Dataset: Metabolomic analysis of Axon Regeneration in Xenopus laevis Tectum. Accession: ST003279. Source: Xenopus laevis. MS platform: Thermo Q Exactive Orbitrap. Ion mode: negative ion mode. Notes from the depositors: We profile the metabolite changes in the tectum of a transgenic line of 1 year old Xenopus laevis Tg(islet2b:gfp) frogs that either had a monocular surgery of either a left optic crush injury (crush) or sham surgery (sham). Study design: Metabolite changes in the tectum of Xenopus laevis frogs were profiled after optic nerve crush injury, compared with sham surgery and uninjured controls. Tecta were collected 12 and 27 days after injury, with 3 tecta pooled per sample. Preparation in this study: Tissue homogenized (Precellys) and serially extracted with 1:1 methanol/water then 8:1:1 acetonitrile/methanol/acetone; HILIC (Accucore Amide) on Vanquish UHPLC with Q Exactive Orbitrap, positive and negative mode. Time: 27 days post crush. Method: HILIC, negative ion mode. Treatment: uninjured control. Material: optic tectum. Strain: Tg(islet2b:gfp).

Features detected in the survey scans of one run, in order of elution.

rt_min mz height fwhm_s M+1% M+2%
5.19 181.8994 5.3e4 5 - -
5.19 203.8440 4.8e4 5 - -
5.19 789.5153 4.7e4 7 - -
5.19 144.9424 4.3e4 5 - -
5.19 178.9037 4.2e4 5 - -
5.19 157.8702 3.8e4 4 - -
5.19 173.8677 3.6e4 6 - -
5.19 87.7267 3.4e4 4 - -
5.19 296.7438 2.5e4 3 - -
5.19 114.9888 2.4e4 8 - -
5.19 168.8356 2.1e4 4 - -
5.19 87.7294 2.1e4 4 - -
5.19 441.4417 2.0e4 5 - -
5.21 128.9586 1.9e5 5 - -
5.21 197.8894 1.8e5 4 - -
5.21 127.8964 1.4e5 4 - -
5.21 142.8958 1.4e5 4 - -
5.21 178.8149 1.4e5 4 - -
5.21 214.8798 1.3e5 3 - -
5.21 176.8168 1.3e5 4 - -
5.21 230.7663 1.2e5 4 - -
5.21 232.7638 1.1e5 3 - -
5.21 227.7937 9.7e4 4 - -
5.21 350.8749 8.9e4 4 - -
5.21 335.8624 8.8e4 4 - -
5.21 305.9636 7.2e4 5 - -
5.21 318.7985 7.1e4 5 - -
5.21 98.9057 5.6e4 4 - -
5.21 144.8941 5.4e4 4 - -
5.21 338.8593 5.0e4 5 - -
5.21 334.8639 5.0e4 4 - -
5.21 160.8458 4.0e4 13 - -
5.21 225.8972 3.9e4 6 - -
5.21 144.8928 3.5e4 4 - -
5.21 130.9558 3.2e4 7 - -
5.21 139.8961 2.0e4 4 - -
5.25 178.9767 1.1e5 4 - -
5.25 162.9816 9.6e4 8 - -
5.30 209.8336 1.6e5 4 - -
5.30 155.8734 1.6e5 4 - -
5.30 173.0845 1.2e5 4 - -
5.30 258.0468 9.3e4 5 - -
5.30 305.9637 7.6e4 4 - -
5.30 307.9611 6.6e4 4 - -
5.30 172.0834 6.4e4 6 - -
5.30 165.8360 5.8e4 4 - -
5.30 157.8718 4.9e4 4 - -
5.30 128.8772 4.6e4 4 - -
5.30 157.8704 3.5e4 4 - -
5.30 224.8035 2.4e4 4 - -
5.30 309.9589 2.3e4 9 - -
5.30 224.0772 1.8e4 5 - -
5.30 203.9468 1.6e4 4 - -
5.30 250.8843 1.6e4 6 - -
5.30 314.1126 1.2e4 9 - -
5.30 336.0783 1.2e4 7 - -
5.30 121.0034 1.2e4 5 - -
5.30 270.0656 1.1e4 5 - -
5.30 153.9914 8.5e3 16 - -
5.32 235.9261 2.5e5 4 5 -
5.32 84.9500 2.0e5 8 - -
5.32 200.1190 1.7e5 5 - -
5.32 198.8081 1.5e5 6 - -
5.32 174.9555 1.2e5 4 - -
5.32 249.9419 1.0e5 4 - -
5.32 244.9855 1.0e5 4 - -
5.32 212.9789 1.0e5 4 - -
5.32 174.0941 6.9e4 4 - -
5.32 228.9940 6.6e4 4 - -
5.32 381.1606 6.6e4 8 26 -
5.32 222.0802 6.1e4 6 - -
5.32 172.0837 5.8e4 14 - -
5.32 148.0067 5.8e4 4 - -
5.32 206.0126 5.7e4 4 - -
5.32 68.9945 5.6e4 4 - -
5.32 75.0075 5.5e4 4 - -
5.32 88.0028 5.3e4 4 - -
5.32 84.0079 4.9e4 5 - -
5.32 232.1092 4.8e4 4 - -
5.32 179.9022 4.5e4 4 - -
5.32 245.9474 4.4e4 5 - -
5.32 114.0164 4.3e4 5 - -
5.32 246.1250 3.9e4 5 - -
5.32 89.0233 3.9e4 5 - -
5.32 159.8688 3.7e4 4 - -
5.32 327.0359 3.6e4 4 - -
5.32 194.9882 3.6e4 4 - -
5.32 105.9593 3.5e4 3 - -
5.32 260.1408 3.4e4 4 - -
5.32 184.8861 3.3e4 6 - -
5.32 172.0817 3.2e4 6 - -
5.32 294.9826 3.2e4 5 - -
5.32 225.8971 3.2e4 5 - -
5.32 209.0615 3.1e4 5 - -
5.32 421.2271 2.9e4 6 - -
5.32 126.9349 2.9e4 15 - -
5.32 181.8993 2.8e4 4 - -
5.32 344.9794 2.7e4 4 - -
5.32 194.9149 2.7e4 5 - -
5.32 129.0548 2.6e4 5 - -
